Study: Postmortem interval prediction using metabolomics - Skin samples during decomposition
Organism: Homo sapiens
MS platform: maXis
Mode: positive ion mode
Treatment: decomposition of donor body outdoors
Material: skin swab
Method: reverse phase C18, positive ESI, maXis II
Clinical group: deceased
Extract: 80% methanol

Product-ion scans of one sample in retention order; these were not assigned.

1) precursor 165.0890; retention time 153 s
| m/z | rel. int. |
|---|---|
| 105.0290 | 2 |
| 106.0391 | 6 |
| 109.1039 | 11 |
| 116.9928 | 7 |
| 124.0885 | 4 |
| 147.0399 | 5 |
| 147.0870 | 4 |
| 162.0110 | 5 |
| 165.0873 | 100 |

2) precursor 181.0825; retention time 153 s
| m/z | rel. int. |
|---|---|
| 93.0663 | 28 |
| 118.0599 | 20 |
| 120.9872 | 15 |
| 137.0608 | 4 |
| 153.0919 | 27 |
| 163.0882 | 26 |
| 163.1155 | 20 |
| 177.9831 | 20 |
| 181.0818 | 100 |

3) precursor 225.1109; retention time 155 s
| m/z | rel. int. |
|---|---|
| 104.9729 | 16 |
| 109.0620 | 12 |
| 113.9503 | 14 |
| 123.0834 | 9 |
| 124.9976 | 15 |
| 127.1165 | 14 |
| 139.0605 | 11 |
| 177.9826 | 9 |
| 179.0883 | 13 |
| 183.0678 | 16 |
| 207.1037 | 14 |
| 220.0641 | 14 |
| 221.0156 | 12 |
| 225.1149 | 100 |

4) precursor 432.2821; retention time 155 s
| m/z | rel. int. |
|---|---|
| 109.0667 | 24 |
| 133.0857 | 34 |
| 177.1120 | 34 |
| 207.0141 | 18 |
| 211.0089 | 19 |
| 224.1273 | 21 |
| 225.1161 | 38 |
| 233.0836 | 60 |
| 365.1256 | 23 |
| 398.1078 | 18 |
| 415.2514 | 93 |
| 416.2377 | 19 |
| 417.2474 | 37 |
| 432.2859 | 100 |

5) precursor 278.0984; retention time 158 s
| m/z | rel. int. |
|---|---|
| 105.0309 | 78 |
| 121.0643 | 78 |
| 135.0846 | 100 |
| 197.0516 | 61 |
| 204.0410 | 100 |
| 218.1204 | 84 |
| 225.0772 | 47 |
| 241.0347 | 52 |
| 246.0442 | 46 |
| 246.0710 | 78 |
| 247.0497 | 59 |
| 249.0743 | 73 |
| 260.1657 | 75 |
| 262.0627 | 71 |

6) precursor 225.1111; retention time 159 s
| m/z | rel. int. |
|---|---|
| 99.0467 | 18 |
| 111.0779 | 6 |
| 121.0287 | 11 |
| 125.0974 | 8 |
| 139.9635 | 6 |
| 149.0167 | 8 |
| 165.0321 | 9 |
| 165.0547 | 7 |
| 171.0694 | 6 |
| 189.1360 | 11 |
| 207.1297 | 10 |
| 209.1570 | 9 |
| 215.0696 | 7 |
| 225.1087 | 100 |

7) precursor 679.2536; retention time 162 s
| m/z | rel. int. |
|---|---|
| 249.1068 | 5 |
| 337.1058 | 45 |
| 338.0751 | 3 |
| 338.1070 | 9 |
| 365.1321 | 100 |
| 366.1422 | 25 |
| 367.1599 | 3 |

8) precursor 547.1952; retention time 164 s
| m/z | rel. int. |
|---|---|
| 219.0901 | 3 |
| 233.0796 | 17 |
| 337.1044 | 100 |
| 338.1084 | 18 |
| 365.1063 | 4 |

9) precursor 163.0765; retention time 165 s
| m/z | rel. int. |
|---|---|
| 105.0008 | 26 |
| 105.0333 | 100 |
| 131.0656 | 38 |
| 135.1217 | 27 |

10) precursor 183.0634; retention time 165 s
| m/z | rel. int. |
|---|---|
| 97.9591 | 3 |
| 109.1092 | 4 |
| 119.0823 | 3 |
| 121.0673 | 4 |
| 123.0439 | 4 |
| 140.9717 | 3 |
| 141.9615 | 3 |
| 156.0735 | 4 |
| 159.9679 | 10 |
| 161.9530 | 3 |
| 165.0951 | 4 |
| 167.1079 | 3 |
| 177.9577 | 3 |
| 183.0630 | 100 |

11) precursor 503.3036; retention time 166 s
| m/z | rel. int. |
|---|---|
| 133.0857 | 98 |
| 177.1122 | 68 |
| 221.1391 | 19 |
| 222.1380 | 15 |
| 233.0787 | 18 |
| 259.0853 | 27 |
| 261.1105 | 40 |
| 267.1449 | 22 |
| 293.0942 | 19 |
| 309.1832 | 26 |
| 353.2246 | 17 |
| 460.2476 | 14 |
| 485.2613 | 14 |
| 503.2994 | 100 |

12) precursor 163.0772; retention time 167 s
| m/z | rel. int. |
|---|---|
| 91.0578 | 18 |
| 105.0318 | 35 |
| 106.0380 | 10 |
| 109.0665 | 4 |
| 127.0965 | 12 |
| 147.0784 | 12 |
| 163.0749 | 100 |

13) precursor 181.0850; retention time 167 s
| m/z | rel. int. |
|---|---|
| 97.0274 | 10 |
| 105.0347 | 15 |
| 139.9539 | 6 |
| 140.9485 | 10 |
| 159.9303 | 8 |
| 159.9691 | 7 |
| 163.1050 | 6 |
| 165.0804 | 7 |
| 173.0544 | 5 |
| 181.0833 | 100 |

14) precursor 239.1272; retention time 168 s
| m/z | rel. int. |
|---|---|
| 81.0713 | 25 |
| 105.0317 | 47 |
| 113.0591 | 14 |
| 125.0839 | 14 |
| 163.0482 | 21 |
| 163.0742 | 100 |
| 163.1155 | 12 |
| 164.0767 | 43 |
| 165.0806 | 11 |
| 179.0708 | 11 |
| 192.1080 | 12 |
| 209.0752 | 12 |
| 223.1933 | 13 |
| 239.1245 | 79 |

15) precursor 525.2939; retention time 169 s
| m/z | rel. int. |
|---|---|
| 181.0478 | 25 |
| 196.0374 | 17 |
| 209.0740 | 18 |
| 219.1069 | 30 |
| 265.1115 | 20 |
| 267.0708 | 18 |
| 281.1254 | 30 |
| 283.1068 | 26 |
| 283.1591 | 37 |
| 337.1048 | 19 |
| 365.1544 | 21 |
| 372.2036 | 24 |
| 479.0403 | 18 |
| 525.2875 | 100 |

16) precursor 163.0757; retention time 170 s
| m/z | rel. int. |
|---|---|
| 93.0713 | 9 |
| 105.0278 | 100 |
| 123.0366 | 11 |
| 135.0781 | 10 |
| 139.9518 | 12 |
| 140.9758 | 13 |
| 163.0732 | 92 |

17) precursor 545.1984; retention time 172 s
| m/z | rel. int. |
|---|---|
| 133.0883 | 12 |
| 134.0863 | 4 |
| 177.1111 | 7 |
| 233.0796 | 18 |
| 261.1096 | 4 |
| 283.1544 | 7 |
| 299.1488 | 4 |
| 336.9938 | 3 |
| 337.1051 | 100 |
| 338.1103 | 15 |
| 365.1396 | 3 |
| 459.2884 | 5 |
| 543.2392 | 3 |
| 545.1941 | 21 |

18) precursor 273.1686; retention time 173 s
| m/z | rel. int. |
|---|---|
| 137.1014 | 9 |
| 141.0943 | 11 |
| 163.0438 | 8 |
| 197.0029 | 9 |
| 197.1188 | 9 |
| 201.0111 | 11 |
| 208.1336 | 10 |
| 237.1094 | 9 |
| 237.1510 | 9 |
| 255.0676 | 10 |
| 255.0925 | 8 |
| 257.1144 | 7 |
| 263.0774 | 9 |
| 273.1679 | 100 |

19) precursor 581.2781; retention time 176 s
| m/z | rel. int. |
|---|---|
| 97.1013 | 3 |
| 209.0878 | 5 |
| 265.1104 | 3 |
| 265.1423 | 10 |
| 267.1562 | 100 |
| 268.1476 | 11 |
| 269.1586 | 4 |
| 337.1041 | 23 |
| 338.1121 | 5 |
| 389.1249 | 3 |
| 399.0934 | 3 |
| 435.0956 | 4 |
| 578.2373 | 4 |

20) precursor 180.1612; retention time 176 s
| m/z | rel. int. |
|---|---|
| 96.0536 | 7 |
| 97.0287 | 8 |
| 107.0508 | 5 |
| 107.0715 | 28 |
| 109.0079 | 5 |
| 125.0254 | 6 |
| 142.0280 | 3 |
| 153.0551 | 5 |
| 163.0815 | 14 |
| 163.1341 | 100 |
| 164.1188 | 3 |
| 164.1418 | 10 |

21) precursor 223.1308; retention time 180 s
| m/z | rel. int. |
|---|---|
| 151.0784 | 12 |
| 151.1151 | 7 |
| 163.1206 | 9 |
| 189.1295 | 7 |
| 205.0871 | 9 |
| 207.1333 | 9 |
| 213.0776 | 7 |
| 223.1275 | 100 |

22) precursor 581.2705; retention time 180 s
| m/z | rel. int. |
|---|---|
| 261.0497 | 4 |
| 267.1562 | 100 |
| 268.1486 | 6 |
| 268.1647 | 5 |
| 285.1371 | 8 |
| 297.1658 | 3 |
| 317.0714 | 9 |
| 317.1321 | 4 |
| 319.1077 | 6 |
| 337.1055 | 18 |
| 365.1369 | 4 |
| 578.1927 | 8 |
| 578.2327 | 13 |
| 579.2091 | 12 |

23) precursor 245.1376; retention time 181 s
| m/z | rel. int. |
|---|---|
| 107.0885 | 2 |
| 125.0930 | 4 |
| 143.1073 | 3 |
| 172.1131 | 5 |
| 189.1049 | 16 |
| 208.1055 | 2 |
| 208.1275 | 2 |
| 219.0290 | 2 |
| 221.0840 | 2 |
| 227.0835 | 3 |
| 227.1353 | 9 |
| 228.1569 | 3 |
| 243.1019 | 2 |
| 245.1354 | 100 |

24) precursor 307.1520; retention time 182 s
| m/z | rel. int. |
|---|---|
| 143.0025 | 3 |
| 166.0542 | 3 |
| 192.1362 | 2 |
| 223.1388 | 3 |
| 230.0412 | 2 |
| 236.1212 | 3 |
| 245.1050 | 2 |
| 265.0536 | 2 |
| 280.1031 | 2 |
| 285.0493 | 2 |
| 289.1573 | 2 |
| 305.0868 | 4 |
| 305.1371 | 5 |
| 307.1505 | 100 |

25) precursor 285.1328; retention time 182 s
| m/z | rel. int. |
|---|---|
| 99.0441 | 37 |
| 107.0835 | 25 |
| 111.0860 | 25 |
| 139.1201 | 44 |
| 165.0751 | 23 |
| 203.1693 | 24 |
| 232.1436 | 25 |
| 249.1295 | 28 |
| 251.1177 | 27 |
| 251.1337 | 24 |
| 265.2557 | 61 |
| 269.1409 | 40 |
| 283.1231 | 30 |
| 283.1493 | 100 |

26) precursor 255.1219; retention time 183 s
| m/z | rel. int. |
|---|---|
| 95.0864 | 100 |
| 149.0897 | 44 |
| 150.1272 | 68 |
| 154.0847 | 57 |
| 167.0840 | 94 |
| 175.1064 | 46 |
| 185.1022 | 51 |
| 197.1005 | 77 |
| 210.9662 | 56 |
| 213.0873 | 53 |
| 234.1007 | 76 |
| 237.2130 | 55 |
| 238.1205 | 47 |
| 239.1489 | 47 |

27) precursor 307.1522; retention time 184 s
| m/z | rel. int. |
|---|---|
| 105.0225 | 6 |
| 109.1033 | 6 |
| 142.1279 | 3 |
| 161.0912 | 4 |
| 175.0739 | 3 |
| 195.0788 | 3 |
| 223.1326 | 3 |
| 227.1066 | 3 |
| 247.0862 | 3 |
| 273.1745 | 3 |
| 286.0462 | 3 |
| 305.1100 | 6 |
| 305.1389 | 19 |
| 307.1506 | 100 |

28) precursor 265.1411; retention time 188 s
| m/z | rel. int. |
|---|---|
| 167.1054 | 2 |
| 169.0802 | 1 |
| 173.0639 | 1 |
| 178.9976 | 1 |
| 205.0593 | 2 |
| 205.0842 | 3 |
| 209.1143 | 2 |
| 219.1016 | 1 |
| 231.0858 | 1 |
| 243.0620 | 1 |
| 247.2362 | 1 |
| 249.1118 | 3 |
| 263.1187 | 2 |
| 265.1399 | 100 |

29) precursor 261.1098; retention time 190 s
| m/z | rel. int. |
|---|---|
| 105.0288 | 4 |
| 147.1214 | 3 |
| 160.9717 | 3 |
| 167.1028 | 3 |
| 183.1413 | 5 |
| 207.1370 | 3 |
| 219.0236 | 3 |
| 225.1490 | 7 |
| 233.0547 | 3 |
| 243.1609 | 3 |
| 245.1385 | 4 |
| 259.0464 | 4 |
| 259.0976 | 7 |
| 261.1062 | 100 |

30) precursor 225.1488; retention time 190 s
| m/z | rel. int. |
|---|---|
| 109.0952 | 23 |
| 129.0794 | 23 |
| 133.0886 | 19 |
| 137.0919 | 23 |
| 149.0654 | 14 |
| 163.0676 | 15 |
| 165.1275 | 15 |
| 173.0939 | 19 |
| 183.0653 | 20 |
| 191.1170 | 25 |
| 205.1229 | 18 |
| 207.1321 | 100 |
| 209.1266 | 24 |
| 209.1614 | 17 |
